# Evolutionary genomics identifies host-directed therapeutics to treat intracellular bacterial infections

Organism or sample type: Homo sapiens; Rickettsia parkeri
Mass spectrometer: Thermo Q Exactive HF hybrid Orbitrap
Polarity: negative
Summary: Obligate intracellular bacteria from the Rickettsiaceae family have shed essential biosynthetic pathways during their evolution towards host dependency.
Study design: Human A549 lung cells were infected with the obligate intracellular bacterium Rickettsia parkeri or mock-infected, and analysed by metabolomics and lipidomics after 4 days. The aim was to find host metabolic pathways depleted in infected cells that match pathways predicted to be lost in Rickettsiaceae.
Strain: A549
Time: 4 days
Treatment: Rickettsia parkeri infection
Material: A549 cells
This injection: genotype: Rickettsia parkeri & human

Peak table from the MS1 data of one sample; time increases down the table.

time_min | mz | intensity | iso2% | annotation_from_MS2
2.01 | 61.9883 | 4.3e7 | - |
2.02 | 91.0037 | 1.1e7 | - |
2.02 | 145.0505 | 5.4e6 | - | C6H9O4-
2.06 | 61.9882 | 4.3e7 | - |
2.06 | 111.0199 | 2.2e6 | - |
2.08 | 61.9883 | 4.2e7 | - |
2.11 | 61.9882 | 5.3e7 | - |
2.12 | 146.9658 | 9.2e6 | - |
2.12 | 239.9036 | 2.9e6 | - |
2.13 | 61.9882 | 5.1e7 | - |
2.13 | 248.9218 | 2.3e6 | - |
2.15 | 61.9882 | 5.8e7 | - |
2.16 | 146.9658 | 8.5e6 | - |
2.16 | 61.9882 | 5.6e7 | - |
2.18 | 61.9882 | 6.5e7 | - |
2.20 | 146.9659 | 8.8e6 | - |
2.20 | 195.9059 | 3.3e6 | - |
2.20 | 249.8488 | 1.5e6 | - |
2.25 | 224.8269 | 2.2e6 | - |
2.25 | 61.9882 | 4.8e7 | - |
2.25 | 294.0766 | 2.9e6 | 5 | C9H16N3O6S-
2.25 | 222.8298 | 2.5e6 | - |
2.25 | 89.0244 | 1.6e6 | - | C3H5O3-
2.30 | 61.9883 | 2.0e7 | - |
2.31 | 197.8079 | 6.7e6 | - |
2.31 | 195.8109 | 5.2e6 | - |
2.33 | 231.0809 | 3.9e6 | - | C9H15N2O3S-
2.33 | 199.8050 | 3.1e6 | 19 |
2.39 | 61.9882 | 4.1e6 | - |
2.42 | 162.8390 | 2.4e6 | - |
2.42 | 111.0200 | 1.9e6 | - |
2.57 | 61.9883 | 2.4e6 | - |
2.58 | 91.0037 | 1.0e7 | - |
2.62 | 61.9882 | 2.3e6 | - |
2.65 | 91.0038 | 1.0e7 | - |
2.66 | 162.8391 | 3.1e6 | - |
2.66 | 61.9882 | 2.5e6 | - |
2.66 | 131.0349 | 4.9e6 | 1 |
2.71 | 162.8391 | 3.3e6 | - |
2.71 | 61.9883 | 2.7e6 | - |
2.73 | 91.0038 | 1.1e7 | - |
2.73 | 174.0593 | 6.8e6 | - |
2.73 | 160.8420 | 3.4e6 | - |
2.73 | 162.8391 | 3.4e6 | - |
2.75 | 130.0509 | 1.5e6 | - | C5H8NO3-
2.81 | 133.9917 | 1.8e6 | - |
2.84 | 61.9883 | 2.6e6 | - |
2.86 | 343.9240 | 1.8e6 | 90 |
2.86 | 219.0590 | 1.7e6 | 33 | C10H13ClFO2-
2.88 | 104.0208 | 1.6e6 | - |
2.88 | 183.0822 | 7.3e7 | - |
2.88 | 367.1720 | 2.6e6 | - |
2.88 | 139.0924 | 1.6e6 | - |
2.90 | 204.0176 | 2.6e6 | - |
2.90 | 182.0760 | 1.5e6 | - |
2.92 | 205.0140 | 3.4e6 | - |
2.92 | 227.0893 | 1.5e6 | - |
2.93 | 105.0172 | 3.4e6 | - |
2.94 | 91.0037 | 1.2e7 | - |
2.94 | 104.0208 | 1.7e6 | - |
2.97 | 61.9882 | 2.0e6 | - |
2.97 | 104.0208 | 1.6e6 | - |
2.97 | 135.0106 | 1.5e6 | - |
3.01 | 61.9883 | 2.1e6 | - |
3.02 | 133.9917 | 2.6e6 | - |
3.07 | 91.0038 | 9.6e6 | - |
3.07 | 104.0209 | 1.4e6 | - |
3.11 | 105.0172 | 1.9e6 | - |
3.13 | 61.9883 | 2.2e6 | - |
3.13 | 91.0038 | 1.0e7 | - |
3.18 | 91.0038 | 9.5e6 | - |
3.18 | 61.9883 | 1.8e6 | - |
3.22 | 61.9882 | 1.9e6 | - |
3.31 | 61.9882 | 1.8e6 | - |
3.34 | 91.0037 | 1.0e7 | - |
3.35 | 218.1033 | 1.2e7 | - |
3.36 | 89.0244 | 7.5e6 | - |
3.42 | 89.0244 | 9.7e7 | - |
3.45 | 115.0207 | 6.4e6 | - |
3.47 | 91.0036 | 1.1e7 | - |
3.47 | 243.9680 | 2.7e6 | - |
3.47 | 114.0243 | 1.6e6 | 12 |
3.47 | 89.0244 | 2.2e8 | - |
3.47 | 187.0419 | 2.9e7 | - |
3.47 | 186.0455 | 7.3e6 | 25 |
3.47 | 115.0207 | 6.6e6 | - |
3.47 | 137.0356 | 6.1e6 | - | C6H5N2O2-
3.47 | 161.0262 | 1.9e6 | - |
3.51 | 201.0380 | 2.0e6 | - |
3.51 | 89.0244 | 2.2e8 | 1 |
3.51 | 90.0277 | 8.4e6 | - |
3.54 | 89.0090 | 4.5e6 | - |
3.57 | 89.0244 | 2.1e8 | - |
3.61 | 89.0407 | 2.5e6 | - |
3.62 | 91.0036 | 1.3e7 | - |
3.63 | 89.0083 | 3.1e6 | - |
3.63 | 181.0506 | 1.8e6 | - |
3.68 | 89.0094 | 2.4e6 | - |
3.70 | 231.0443 | 1.5e6 | - | C8H11N2O4S-
3.73 | 89.0244 | 9.8e7 | - |
3.75 | 89.0092 | 1.6e6 | - |
3.76 | 117.0193 | 6.0e7 | - |
3.78 | 90.0277 | 2.3e6 | - |
3.80 | 117.0192 | 8.9e7 | - |
3.80 | 99.0088 | 1.5e6 | - |
3.82 | 89.0244 | 6.1e7 | - |
3.84 | 117.0193 | 1.1e8 | 1 |
3.84 | 197.8079 | 5.0e6 | - |
3.84 | 199.8050 | 2.4e6 | - |
3.84 | 277.8608 | 2.3e6 | 94 |
3.84 | 73.0295 | 2.3e6 | - |
3.84 | 257.0280 | 2.1e6 | - |
3.84 | 99.0088 | 1.9e6 | - | C4H3O3-
3.85 | 195.8109 | 4.0e6 | - |
3.89 | 116.9963 | 1.6e6 | - |
3.96 | 89.0244 | 3.4e7 | - |
3.99 | 91.0037 | 1.2e7 | - |
3.99 | 118.0226 | 1.9e6 | - |
4.00 | 89.0244 | 3.0e7 | - |
4.02 | 80.9168 | 1.6e6 | - |
4.07 | 78.9189 | 2.3e6 | - |
4.09 | 89.0244 | 2.6e7 | - |
4.09 | 78.9189 | 2.6e6 | - |
4.09 | 241.7580 | 1.8e6 | - |
4.11 | 112.9856 | 5.4e6 | - |
4.12 | 80.9168 | 3.1e6 | - |
4.15 | 91.0037 | 1.1e7 | - |
4.15 | 112.9856 | 5.3e6 | - |
4.17 | 89.0245 | 1.7e7 | - |
4.20 | 112.9856 | 4.8e6 | - |
4.24 | 91.0037 | 1.1e7 | - |
4.24 | 78.9189 | 3.0e6 | - |
4.25 | 91.0038 | 9.7e6 | - |
4.28 | 89.0245 | 1.4e7 | - |
4.28 | 117.0193 | 2.9e6 | - |
4.28 | 80.9168 | 4.0e6 | - |
4.35 | 80.9169 | 5.3e6 | - |
4.35 | 78.9189 | 4.8e6 | - |
4.40 | 78.9189 | 6.2e6 | - |
4.40 | 250.7389 | 1.6e6 | - |
4.40 | 285.7078 | 1.5e6 | 91 |
4.41 | 294.6885 | 1.6e6 | - |
4.41 | 296.6865 | 1.6e6 | - |
4.42 | 80.9168 | 7.5e6 | - |
4.43 | 91.0037 | 1.2e7 | - |
4.43 | 89.0244 | 7.7e6 | - |
4.43 | 112.9856 | 4.2e6 | - |
4.47 | 112.9856 | 4.2e6 | - |
4.48 | 89.0245 | 6.7e6 | - |
4.50 | 91.0038 | 1.1e7 | - |
4.52 | 61.9883 | 1.4e6 | - |
4.55 | 91.0037 | 1.1e7 | - |
4.58 | 89.0245 | 5.6e6 | - |
4.58 | 91.0037 | 1.1e7 | - |
4.60 | 61.9883 | 1.4e6 | - |
4.61 | 171.0663 | 6.5e6 | 1 | C8H11O4-
4.65 | 91.0037 | 1.2e7 | - |
4.65 | 112.9856 | 4.3e6 | - |
4.65 | 61.9883 | 1.5e6 | - |
4.70 | 89.0245 | 4.6e6 | - |
4.70 | 130.0509 | 3.9e6 | 1 |
4.70 | 61.9883 | 1.4e6 | - |
4.71 | 135.0312 | 2.3e6 | - | C5H3N4O-
4.71 | 190.9284 | 2.0e6 | - |
4.73 | 130.0509 | 3.4e6 | - |
4.77 | 135.0312 | 1.3e7 | - | C5H3N4O-
4.78 | 112.9856 | 3.9e6 | - |
4.79 | 135.0312 | 1.3e7 | - | C5H3N4O-
4.80 | 91.0037 | 1.2e7 | - |
4.83 | 112.9856 | 3.8e6 | - |
4.84 | 91.0037 | 1.2e7 | - |
4.86 | 89.0244 | 3.6e6 | - |
4.88 | 135.0312 | 1.4e7 | - | C5H3N4O-
4.89 | 134.0472 | 2.1e6 | - |
4.91 | 135.0312 | 1.5e7 | - | C5H3N4O-
4.92 | 134.0471 | 2.3e6 | - |
4.93 | 135.0312 | 1.8e7 | - | C5H3N4O-
4.93 | 279.0390 | 1.1e7 | - |
4.93 | 306.0580 | 4.7e6 | - |
4.93 | 281.0360 | 3.5e6 | - |
4.93 | 357.0552 | 1.9e6 | 3 |
4.94 | 91.0037 | 1.3e7 | - |
4.96 | 312.0950 | 1.9e7 | - |
4.96 | 243.0622 | 1.6e7 | - |
4.96 | 289.0678 | 1.5e7 | 2 |
4.96 | 134.0471 | 2.4e6 | - |
4.99 | 112.9855 | 3.8e6 | - |
4.99 | 302.0662 | 2.4e6 | - |
5.06 | 160.8420 | 1.5e6 | 98 |
5.09 | 112.9856 | 3.4e6 | - |
5.13 | 91.0037 | 1.2e7 | - |
5.17 | 194.1033 | 1.2e7 | 1 |
5.17 | 89.0245 | 2.5e6 | - |
5.19 | 91.0037 | 1.1e7 | - |
5.20 | 87.0088 | 2.5e6 | - |
5.23 | 91.0037 | 1.0e7 | - |
5.31 | 87.0088 | 4.5e6 | - |
5.35 | 91.0037 | 1.2e7 | - |
5.37 | 112.9856 | 3.3e6 | - |
5.37 | 540.3311 | 1.8e6 | 5 |
5.40 | 189.0339 | 1.7e7 | 4 | C6H9N2O3S-
5.40 | 155.0462 | 2.2e6 | - | C6H7N2O3-
5.40 | 379.0753 | 1.7e6 | 8 | C12H19N4O6S2-
5.45 | 162.8391 | 1.9e6 | - |
5.49 | 151.0260 | 2.4e6 | - |
5.49 | 162.8391 | 2.2e6 | - |
5.51 | 91.0037 | 1.2e7 | - |
5.53 | 151.0261 | 2.8e6 | - |
5.54 | 151.0260 | 2.9e6 | - |
5.55 | 160.8420 | 2.6e6 | 97 |
5.58 | 162.8391 | 2.0e6 | - |
5.58 | 91.0037 | 1.2e7 | - |
5.59 | 151.0261 | 3.3e6 | - |
5.61 | 151.0261 | 3.7e6 | - |
5.70 | 112.9856 | 3.1e6 | - |
5.71 | 162.8391 | 1.8e6 | - |
5.75 | 91.0037 | 1.1e7 | - |
5.77 | 91.0037 | 1.1e7 | - |
5.80 | 91.0037 | 1.1e7 | - |
5.84 | 91.0037 | 1.1e7 | - |
5.87 | 162.8391 | 1.8e6 | - |
5.90 | 91.0037 | 1.1e7 | - |
5.92 | 162.8391 | 3.7e6 | - |
5.94 | 91.0038 | 9.3e6 | - |
5.95 | 91.0037 | 1.2e7 | - |
5.95 | 162.8391 | 4.2e6 | - |
5.98 | 162.8391 | 4.2e6 | - |
5.99 | 91.0037 | 1.1e7 | - |
5.99 | 162.8391 | 4.7e6 | - |
6.05 | 91.0037 | 1.1e7 | - |
6.05 | 243.1714 | 3.5e6 | 1 | C12H23N2O3-
6.08 | 91.0037 | 1.1e7 | - |
6.10 | 160.8421 | 5.7e6 | - |
6.10 | 162.8391 | 5.2e6 | - |
6.10 | 164.8360 | 1.7e6 | - |
6.11 | 91.0037 | 1.2e7 | - |
6.12 | 162.8391 | 4.7e6 | - |
6.16 | 91.0037 | 9.9e6 | - |
6.23 | 91.0037 | 1.1e7 | - |
6.31 | 267.0735 | 7.0e6 | - |
6.34 | 165.0192 | 5.1e6 | - |
6.36 | 162.8391 | 4.0e6 | - |
6.36 | 91.0037 | 1.2e7 | - |
6.40 | 522.2839 | 2.9e6 | - | LPS 18:1, C24H46NO9P [M-H]-
6.43 | 201.0881 | 2.4e6 | - | C8H13N2O4-
6.44 | 231.0445 | 3.9e6 | 5 | C8H11N2O4S-
6.44 | 524.2995 | 6.5e6 | 5 | LPS 18:0, C24H48NO9P [M-H]-
6.44 | 621.3049 | 5.4e6 | 13 | LPI 20:3, C29H51O12P [M-H]-
6.45 | 231.9316 | 2.1e6 | - |
6.47 | 494.2527 | 1.4e6 | - |
6.47 | 619.2894 | 1.7e6 | - | LPI 20:4, C29H49O12P [M-H]-
6.49 | 162.8391 | 4.8e6 | - |
6.53 | 599.3206 | 1.1e7 | 6 | LPI 18:0, C27H53O12P [M-H]-
6.55 | 597.3050 | 2.6e6 | - | LPI 18:1, C27H51O12P [M-H]-
6.57 | 91.0037 | 1.3e7 | - |
6.58 | 197.8079 | 2.0e7 | - |
6.58 | 195.8110 | 1.7e7 | - |
6.58 | 199.8050 | 9.2e6 | 19 |
6.59 | 255.8223 | 7.4e6 | - |
6.59 | 257.8193 | 6.9e6 | - |
6.59 | 571.2892 | 2.6e6 | 6 |
6.59 | 259.8161 | 2.1e6 | - |
6.59 | 205.8396 | 2.0e6 | - |
6.59 | 207.8367 | 1.8e6 | - |
6.59 | 92.9280 | 1.7e6 | - |
6.60 | 229.1557 | 3.8e6 | - | C11H21N2O3-
6.60 | 265.1325 | 1.5e6 | 28 | C11H22ClN2O3-
6.60 | 160.8421 | 2.5e7 | - |
6.60 | 162.8390 | 2.2e7 | - |
6.60 | 164.8360 | 6.5e6 | 9 |
6.60 | 89.0244 | 1.4e6 | - |
6.61 | 96.9696 | 4.2e6 | - |
6.61 | 132.9462 | 1.7e6 | - |
6.62 | 96.9696 | 4.5e6 | - |
6.64 | 80.9749 | 3.1e6 | - |
6.66 | 80.9749 | 5.7e6 | - |
6.69 | 82.9719 | 2.6e6 | - |
6.71 | 162.8390 | 7.7e6 | - |
6.73 | 82.9719 | 4.1e6 | - |
6.73 | 153.8685 | 3.1e6 | - |
6.73 | 155.8656 | 2.0e6 | - |
6.73 | 136.8916 | 1.8e6 | - |
6.75 | 80.9749 | 9.3e6 | - |
6.76 | 162.8390 | 7.3e6 | - |
6.76 | 153.8685 | 3.3e6 | - |
6.76 | 136.8916 | 2.6e6 | - |
6.76 | 155.8656 | 2.2e6 | - |
6.76 | 115.9206 | 1.9e6 | - |
6.78 | 108.9018 | 2.5e6 | - |
6.78 | 170.8332 | 2.0e6 | 56 |
6.79 | 110.8989 | 3.5e6 | - |
6.79 | 80.9749 | 1.2e7 | - |
6.79 | 115.9206 | 2.0e6 | - |
6.79 | 132.9234 | 1.7e6 | - |
6.80 | 134.8946 | 9.8e6 | - |
6.80 | 136.8916 | 3.2e6 | - |
6.81 | 108.9019 | 3.3e7 | - |
6.81 | 112.9855 | 4.8e6 | - |
6.81 | 115.9206 | 1.8e6 | - |
6.83 | 80.9749 | 1.4e7 | - |
6.83 | 112.8962 | 1.2e7 | - |
6.83 | 82.9719 | 6.5e6 | - |
6.85 | 108.9019 | 9.0e7 | - |
6.85 | 80.9749 | 1.2e7 | - |
6.85 | 128.9595 | 2.1e6 | 8 |
6.85 | 120.9276 | 1.6e6 | - |
6.86 | 110.8990 | 7.1e7 | - |
6.86 | 112.8962 | 1.5e7 | - |
6.87 | 258.7641 | 2.8e6 | - |
6.87 | 256.7670 | 1.7e6 | - |
6.87 | 260.7614 | 1.6e6 | - |
6.88 | 184.8315 | 6.9e6 | - |
6.88 | 182.8344 | 6.2e6 | - |
6.88 | 118.9306 | 5.2e6 | - |
6.88 | 186.8287 | 2.6e6 | - |
6.89 | 108.9236 | 1.4e6 | - |
6.93 | 80.9749 | 1.5e7 | - |
6.95 | 112.9856 | 8.4e6 | - |
6.96 | 80.9749 | 1.8e7 | 43 |
6.97 | 112.9855 | 7.7e6 | - |
6.98 | 162.8390 | 1.3e7 | 30 |
6.98 | 162.8390 | 1.2e7 | 33 |
6.98 | 115.9206 | 3.6e6 | - |
6.98 | 100.9336 | 2.2e6 | - |
6.99 | 134.8946 | 2.5e7 | - |
6.99 | 153.8685 | 2.4e7 | - |
6.99 | 155.8656 | 1.7e7 | - |
6.99 | 136.8916 | 7.5e6 | - |
6.99 | 96.9696 | 3.8e6 | - |
6.99 | 154.8687 | 2.7e6 | 60 |
6.99 | 135.8947 | 2.7e6 | 29 |
6.99 | 157.8626 | 2.5e6 | - |
6.99 | 61.9882 | 1.8e6 | - |
7.00 | 162.8423 | 2.5e6 | - |
7.00 | 128.9595 | 2.1e6 | - |
7.01 | 201.8020 | 6.5e6 | - |
7.01 | 172.8423 | 3.8e6 | - |
7.01 | 174.8394 | 3.5e6 | - |
7.01 | 193.8155 | 2.9e6 | - |
7.05 | 197.8079 | 6.4e7 | - |
7.05 | 195.8110 | 5.2e7 | - |
7.05 | 199.8049 | 3.0e7 | - |
7.05 | 116.9285 | 4.1e6 | - |
7.05 | 115.9206 | 3.2e6 | - |
7.05 | 89.0244 | 2.0e6 | - |
7.05 | 163.8973 | 1.4e6 | - |
7.05 | 144.9233 | 2.0e6 | - |
7.07 | 80.9749 | 5.9e6 | - |
7.10 | 205.8396 | 5.3e6 | - |
7.11 | 207.8367 | 4.8e6 | 31 |
7.15 | 112.9857 | 3.3e6 | - |
7.17 | 91.0037 | 1.2e7 | - |
7.17 | 256.0593 | 4.0e6 | 30 |
7.26 | 255.8223 | 1.4e7 | - |
7.26 | 257.8192 | 1.4e7 | - |
7.26 | 259.8160 | 4.7e6 | - |
7.28 | 258.0749 | 1.5e7 | 31 |
7.28 | 222.0982 | 3.4e6 | - | C8H16NO6-
7.28 | 268.1037 | 2.0e6 | - | C9H18NO8-
7.34 | 162.8390 | 2.4e7 | 35 |
7.34 | 132.8678 | 4.0e6 | - |
7.35 | 91.0036 | 1.2e7 | - |
7.35 | 134.8652 | 3.7e6 | - |
7.36 | 160.8421 | 2.9e7 | - |
7.36 | 158.8466 | 1.8e6 | - |
7.38 | 215.0327 | 4.3e6 | 32 |
7.38 | 179.0560 | 2.4e6 | - |
7.41 | 91.0036 | 1.0e7 | - |
7.41 | 112.9640 | 2.2e6 | - |
7.42 | 113.9887 | 3.6e6 | - |
7.43 | 113.9888 | 4.3e6 | - |
7.43 | 112.9805 | 1.6e6 | - |
7.43 | 112.9624 | 3.1e6 | - |
7.45 | 113.0073 | 4.8e6 | - |
7.46 | 102.9568 | 5.4e6 | - |
7.46 | 104.9537 | 1.8e6 | - |
7.47 | 112.9808 | 2.9e6 | - |
7.49 | 112.9855 | 3.4e8 | - | C2F3O2-
7.49 | 91.0036 | 8.2e6 | - |
7.53 | 248.9604 | 6.7e7 | 2 |
7.53 | 316.9477 | 5.3e7 | 2 |
7.53 | 384.9354 | 3.2e7 | - |
7.53 | 452.9229 | 2.0e7 | 3 |
7.53 | 520.9102 | 1.3e7 | - |
7.53 | 588.8979 | 9.4e6 | - |
7.53 | 656.8856 | 5.2e6 | - |
7.53 | 724.8731 | 3.2e6 | - |
7.53 | 792.8608 | 2.0e6 | - |
7.53 | 690.8795 | 1.4e6 | - |
7.54 | 112.9855 | 3.6e8 | 1 |
7.54 | 180.9729 | 4.2e7 | - | C3HF3NaO4-
7.57 | 113.9888 | 7.7e6 | - |
7.57 | 112.9621 | 3.3e6 | - |
7.61 | 91.0037 | 7.7e6 | - |
7.61 | 113.0080 | 6.2e6 | - |
7.61 | 112.9813 | 2.8e6 | - |
7.61 | 102.9568 | 2.7e6 | - |
7.61 | 112.9902 | 2.6e6 | - |
7.64 | 112.9641 | 5.3e6 | - |
7.64 | 113.0065 | 3.4e6 | - |
